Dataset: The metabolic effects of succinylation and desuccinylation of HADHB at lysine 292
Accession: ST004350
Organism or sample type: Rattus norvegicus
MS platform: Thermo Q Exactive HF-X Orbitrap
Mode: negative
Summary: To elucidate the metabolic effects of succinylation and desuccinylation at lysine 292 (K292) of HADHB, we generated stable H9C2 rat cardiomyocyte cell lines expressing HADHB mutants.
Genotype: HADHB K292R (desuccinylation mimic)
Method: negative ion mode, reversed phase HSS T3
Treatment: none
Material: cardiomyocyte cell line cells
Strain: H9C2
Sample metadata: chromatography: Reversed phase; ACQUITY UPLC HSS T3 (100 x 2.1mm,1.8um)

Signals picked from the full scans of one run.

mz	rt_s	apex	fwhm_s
601.0449	439	3.9e5	8
360.9434	439	3.5e5	6
225.0070	440	5.0e6	8
369.1414	440	3.0e6	4
449.0589	440	2.4e6	17
339.2905	440	1.6e6	4
599.4971	440	1.4e6	10
507.0828	440	1.1e6	4
441.2518	440	1.1e6	8
434.9797	440	5.9e5	8
410.9369	440	5.7e5	10
456.9216	440	5.1e5	9
412.9333	440	4.8e5	11
361.1863	440	4.1e5	5
311.2956	440	4.6e6	5
465.3035	440	3.7e6	19
277.2163	440	3.4e6	4
314.2153	440	2.2e6	11
409.3113	440	1.7e6	5
489.2765	440	1.1e6	29
312.2533	440	1.1e6	3
617.0994	440	7.9e5	19
297.2254	440	7.3e5	7
432.8772	440	5.2e5	15
507.0338	440	5.0e5	5
598.5376	440	4.9e5	5
363.2404	440	4.0e5	8
234.9757	440	3.9e5	8
596.5229	441	4.1e6	7
301.2178	441	3.8e6	8
335.1905	441	1.5e6	9
225.0616	441	1.5e6	5
669.1712	441	1.1e6	5
575.4816	441	1.0e6	9
556.3769	441	9.1e5	3
249.1321	441	6.2e5	3
383.1734	441	4.7e5	5
133.0508	442	4.4e6	2
172.0618	442	3.5e6	4
92.0243	442	3.3e6	2
90.0085	442	2.8e6	3
536.5045	442	2.6e6	7
149.0088	442	2.2e6	5
134.0348	442	2.1e6	5
497.0905	442	1.9e6	3
124.0506	442	1.7e6	2
135.0299	442	1.4e6	4
94.0036	442	1.3e6	3
205.0728	442	1.3e6	3
171.1016	442	1.0e6	7
166.0393	442	9.6e5	6
161.0452	442	8.8e5	5
167.0369	442	8.5e5	3
136.0506	442	7.6e5	3
173.0818	442	7.1e5	6
187.0609	442	6.7e5	5
179.0559	442	6.2e5	3
393.3368	442	5.7e5	5
307.1940	442	4.6e5	16
337.1508	442	4.1e5	7
157.0512	443	4.6e6	2
118.0397	443	3.4e6	2
120.0556	443	3.2e6	2
285.2429	443	3.1e6	4
147.0667	443	2.6e6	4
186.0774	443	2.6e6	2
132.0554	443	2.6e6	2
171.0667	443	2.4e6	4
121.0506	443	2.3e6	2
159.0666	443	1.9e6	2
109.0395	443	1.8e6	5
163.0616	443	1.3e6	3
358.2967	443	9.6e5	3
353.1763	443	7.0e5	9
182.0457	443	6.2e5	6
143.0702	443	4.3e5	10
326.2762	443	4.3e5	5
389.2551	443	3.8e5	7
443.2465	443	6.8e5	10
415.0337	443	5.1e5	14
240.2048	443	4.1e5	8
327.2317	444	4.9e6	3
525.0515	444	3.5e6	12
301.0161	444	3.4e6	21
266.1506	444	3.1e6	4
289.2354	444	2.4e6	5
362.2353	444	2.2e6	11
375.0343	444	2.0e6	20
467.2143	444	1.4e6	4
334.2511	444	7.6e5	3
361.2052	444	5.6e5	6
424.9542	444	5.6e5	14
490.2807	444	5.3e5	12
446.8932	444	4.4e5	10
504.3727	444	4.4e5	8
413.0375	444	4.2e5	14
767.7291	444	4.2e5	3
265.1650	444	4.0e5	5
459.4335	445	2.6e6	4
388.2521	445	2.2e6	11
457.4223	445	1.8e6	3
615.1004	445	1.8e6	17
335.1698	445	1.3e6	5
483.2739	445	1.2e6	18
865.4997	445	7.8e5	8
329.1397	445	7.4e5	3
675.0724	445	6.5e5	19
287.2218	445	6.5e5	5
460.9100	445	5.8e5	7
465.0822	445	4.6e5	17
426.9483	445	4.5e5	9
183.0120	445	4.0e5	30
458.9161	445	3.9e5	14
80.9642	445	3.6e5	21
281.2109	446	9.4e5	4
372.3026	446	9.3e5	3
349.2054	446	8.6e5	11
351.1655	446	2.8e6	6
633.2077	446	9.7e5	5
635.2047	446	7.6e5	7
597.2510	446	7.5e5	10
378.2136	446	7.4e5	5
601.2510	446	6.7e5	5
609.5334	446	6.2e5	5
631.2098	446	5.8e5	5
333.2096	446	4.1e5	17
378.1791	446	3.5e5	8
216.2015	447	2.2e6	5
647.1072	447	1.7e6	5
649.1092	447	1.4e6	5
448.9950	447	7.1e5	11
465.9839	447	5.6e5	12
467.9812	447	4.9e5	11
600.2547	447	4.1e5	5
326.2719	447	3.9e5	13
369.3011	447	3.7e5	8
265.2531	447	3.6e5	3
313.0790	448	4.4e6	7
91.0208	448	1.3e6	7
409.1732	448	1.3e6	4
309.2432	448	1.3e6	5
427.1842	448	1.2e6	3
280.8138	448	5.6e5	6
283.1367	448	5.4e5	5
335.1530	448	4.8e5	5
450.9926	448	4.2e5	18
145.0508	449	5.5e6	5
131.0351	449	3.8e6	7
157.0510	449	2.6e6	4
133.0507	449	2.0e6	7
461.0124	449	1.6e6	11
172.0619	449	1.5e6	5
327.2535	449	1.1e6	18
213.0890	449	1.0e6	5
198.0775	449	8.8e5	6
225.0886	449	7.0e5	6
144.0560	449	6.5e5	6
161.0824	449	5.9e5	6
210.0776	449	5.1e5	6
498.9687	449	4.5e5	10
505.0543	449	3.7e5	7
381.2318	449	2.3e6	8
381.1964	449	1.7e6	3
314.0785	449	1.2e6	7
599.2466	449	1.0e6	12
93.0002	449	5.9e5	9
167.0365	449	5.1e5	5
237.1310	449	4.5e5	8
315.0572	449	4.4e5	5
430.0255	449	3.9e5	7
434.0204	449	3.6e5	11
427.0523	450	4.0e6	9
358.2425	450	3.0e6	5
377.1815	450	8.0e5	7
91.0292	450	7.5e5	6
341.3059	450	6.7e5	9
148.0509	450	4.9e5	6
175.0615	450	3.7e5	6
271.2092	451	1.1e6	9
585.0160	451	1.1e6	23
653.3010	451	1.1e6	21
341.1947	451	9.5e5	14
255.1968	451	5.5e5	11
500.9649	451	3.6e5	8
405.0088	452	4.0e6	9
321.2085	452	2.2e6	7
403.0100	452	2.2e6	8
329.2505	452	2.2e6	3
409.0007	452	1.6e6	8
472.9277	452	7.2e5	19
474.9265	452	6.2e5	13
343.2481	452	3.8e5	13
383.3157	452	3.8e5	10
410.9972	452	3.6e5	11
438.9684	452	3.0e6	13
442.9593	452	1.7e6	14
355.2842	452	1.4e6	5
436.9719	452	1.4e6	14
433.0464	452	1.3e6	8
425.2577	452	1.1e6	6
